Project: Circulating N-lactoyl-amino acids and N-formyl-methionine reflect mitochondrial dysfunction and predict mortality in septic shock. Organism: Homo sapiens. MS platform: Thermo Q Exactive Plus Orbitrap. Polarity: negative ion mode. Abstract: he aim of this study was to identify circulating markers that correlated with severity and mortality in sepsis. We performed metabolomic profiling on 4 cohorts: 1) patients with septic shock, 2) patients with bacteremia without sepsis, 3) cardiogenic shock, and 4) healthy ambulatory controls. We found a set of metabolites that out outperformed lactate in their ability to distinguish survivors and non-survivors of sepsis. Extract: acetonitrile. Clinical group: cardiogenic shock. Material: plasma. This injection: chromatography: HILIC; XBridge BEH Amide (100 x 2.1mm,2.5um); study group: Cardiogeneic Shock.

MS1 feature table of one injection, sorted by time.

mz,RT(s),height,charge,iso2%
161.082,155,2.1e5,-,-
232.925,155,1.8e5,-,-
84.009,155,1.8e5,-,-
117.929,155,1.6e5,-,-
174.955,155,1.6e5,-,-
179.038,155,1.4e5,-,-
343.149,155,1.3e5,2,-
446.291,155,1.2e5,-,-
201.113,155,1.1e5,-,-
197.093,155,1.1e5,-,-
195.115,155,1.1e5,-,-
170.082,155,1.1e5,-,-
305.161,155,1.0e5,-,-
263.131,155,1.0e5,-,-
200.986,155,8.8e4,-,-
187.098,155,8.8e4,-,-
128.010,155,8.7e4,-,-
169.087,155,8.5e4,-,-
275.120,155,8.2e4,-,-
130.059,155,8.0e4,-,-
182.032,155,7.7e4,-,-
120.017,155,7.4e4,-,-
513.275,155,7.4e4,-,-
116.035,155,7.3e4,-,-
185.082,155,7.2e4,-,-
595.385,155,7.2e4,-,-
319.191,155,6.8e4,-,-
186.077,155,6.7e4,-,-
144.067,155,6.5e4,-,-
121.066,155,5.9e4,-,-
112.015,155,5.8e4,-,-
163.040,155,5.6e4,-,-
314.928,155,5.6e4,-,-
341.124,155,5.5e4,-,-
167.108,155,5.4e4,-,-
155.947,155,5.3e4,-,-
96.960,155,5.3e4,-,-
219.078,155,5.2e4,-,-
274.112,155,4.9e4,-,-
136.991,155,4.3e4,-,-
185.046,155,4.2e4,-,-
172.040,155,4.2e4,-,-
193.035,155,3.6e4,-,-
253.108,156,3.7e5,2,-
336.160,156,3.0e5,2,-
283.192,156,3.0e5,1,-
507.223,156,2.6e5,1,-
189.113,156,2.3e5,-,-
262.621,156,1.8e5,-,-
232.979,156,1.8e5,-,-
331.176,156,1.6e5,-,-
181.051,156,1.6e5,-,-
296.617,156,1.6e5,-,-
255.114,156,1.4e5,-,-
275.104,156,1.3e5,-,-
190.051,156,1.2e5,-,-
115.945,156,1.2e5,-,-
175.025,156,1.2e5,-,-
159.066,156,1.2e5,-,-
166.984,156,1.1e5,-,-
625.360,156,1.1e5,-,-
185.118,156,1.0e5,-,-
157.050,156,1.0e5,-,-
221.084,156,9.8e4,-,-
537.251,156,9.7e4,1,-
245.035,156,9.5e4,-,-
254.961,156,9.3e4,-,-
143.035,156,8.7e4,-,-
317.124,156,8.5e4,-,-
222.023,156,7.5e4,-,-
246.981,156,7.3e4,-,-
127.076,156,6.7e4,-,-
179.035,156,6.5e4,-,-
210.067,156,6.3e4,-,-
141.056,156,6.3e4,-,-
149.022,156,5.3e4,-,-
223.020,156,5.1e4,-,-
149.034,156,4.6e4,-,-
193.051,156,4.5e4,-,-
326.147,156,4.4e4,-,-
280.236,156,3.9e4,-,-
254.138,156,3.8e4,-,-
393.213,156,3.6e4,-,-
73.030,157,6.7e5,-,-
293.176,157,2.8e5,1,-
180.034,157,2.0e5,-,-
131.035,157,2.0e5,-,-
96.978,157,1.6e5,-,-
230.049,157,1.5e5,-,-
112.004,157,1.5e5,-,-
158.950,157,1.5e5,-,-
344.659,157,1.3e5,-,-
261.612,157,1.2e5,-,-
245.093,157,1.0e5,-,-
102.020,157,1.0e5,-,-
204.971,157,9.1e4,-,-
300.135,157,8.8e4,-,-
325.184,157,8.7e4,-,-
136.052,157,8.2e4,-,-
112.999,157,7.9e4,-,-
150.027,157,6.7e4,-,-
339.200,157,6.1e4,-,-
156.001,157,5.7e4,-,-
301.156,157,5.3e4,-,-
186.114,157,4.7e4,-,-
242.104,157,4.3e4,-,-
152.072,157,4.1e4,-,-
117.051,158,2.8e5,-,-
507.029,158,2.7e5,1,-
263.628,158,1.9e5,2,-
225.077,158,1.9e5,-,-
118.041,158,1.8e5,-,-
173.082,158,1.6e5,-,-
97.030,158,1.2e5,-,-
311.169,158,1.2e5,-,-
216.034,158,1.0e5,-,-
197.068,158,9.3e4,-,-
179.071,158,9.2e4,-,-
447.130,158,8.9e4,-,-
134.973,158,8.3e4,-,-
114.934,158,7.9e4,-,-
291.125,158,7.8e4,-,-
655.069,158,7.0e4,-,-
234.024,158,6.0e4,-,-
527.014,158,5.8e4,-,-
114.056,158,5.6e4,-,-
89.043,158,5.0e4,-,-
297.244,158,4.9e4,-,-
198.992,158,4.8e4,-,-
603.223,158,4.3e4,-,-
367.966,160,4.4e5,2,-
226.062,160,3.9e5,-,-
337.168,160,2.0e5,2,-
137.036,160,1.9e5,-,-
290.104,160,1.5e5,-,-
187.055,160,1.4e5,-,-
203.129,160,1.3e5,-,-
279.614,160,1.2e5,-,-
286.211,160,1.1e5,-,-
530.310,160,1.0e5,1,-
470.289,160,9.4e4,-,-
334.915,160,8.9e4,-,-
645.960,160,8.7e4,-,-
214.145,160,8.5e4,-,-
233.031,160,7.6e4,-,-
100.986,160,7.5e4,-,-
95.014,160,6.0e4,-,-
315.164,160,5.5e4,-,-
154.062,160,4.6e4,-,-
172.062,160,4.5e4,-,-
164.978,160,4.3e4,-,-
183.061,160,4.1e4,-,-
169.027,160,4.0e4,-,-
210.932,160,3.7e4,-,-
465.250,160,3.6e4,-,-
210.044,161,7.8e5,1,-
167.035,161,7.0e5,1,-
123.045,161,4.0e5,-,-
269.151,161,2.6e5,-,-
153.019,161,2.3e5,-,-
123.009,161,2.2e5,-,-
99.045,161,1.7e5,-,-
375.963,161,1.1e5,-,-
173.039,161,1.1e5,-,-
171.066,161,1.1e5,-,-
219.124,161,1.0e5,-,-
109.029,161,9.9e4,-,-
194.068,161,7.5e4,-,-
329.115,161,4.9e4,-,-
259.100,161,4.5e4,-,-
323.019,161,4.4e4,-,-
173.004,161,4.1e4,-,-
143.108,162,7.4e5,-,-
122.037,162,6.5e5,1,-
197.032,162,4.2e5,-,-
125.024,162,3.9e5,-,-
137.024,162,2.7e5,1,-
71.050,162,2.7e5,-,-
213.017,162,1.9e5,-,-
219.038,162,1.5e5,-,-
165.019,162,1.3e5,-,-
190.994,162,1.1e5,-,-
208.935,162,8.2e4,-,-
194.004,162,7.6e4,-,-
215.015,162,7.6e4,-,-
736.939,162,7.0e4,-,-
166.027,163,6.0e5,-,-
140.047,163,2.6e5,-,-
169.012,163,2.3e5,-,-
172.022,163,1.5e5,-,-
86.970,163,1.2e5,-,-
157.051,163,7.5e4,-,-
98.967,163,7.0e4,-,-
105.019,163,6.3e4,-,-
221.035,163,4.7e4,-,-
349.242,163,4.5e4,-,-
151.996,163,4.5e4,-,-
125.036,165,2.9e5,-,-
96.970,165,1.9e5,-,-
227.087,165,1.7e5,-,-
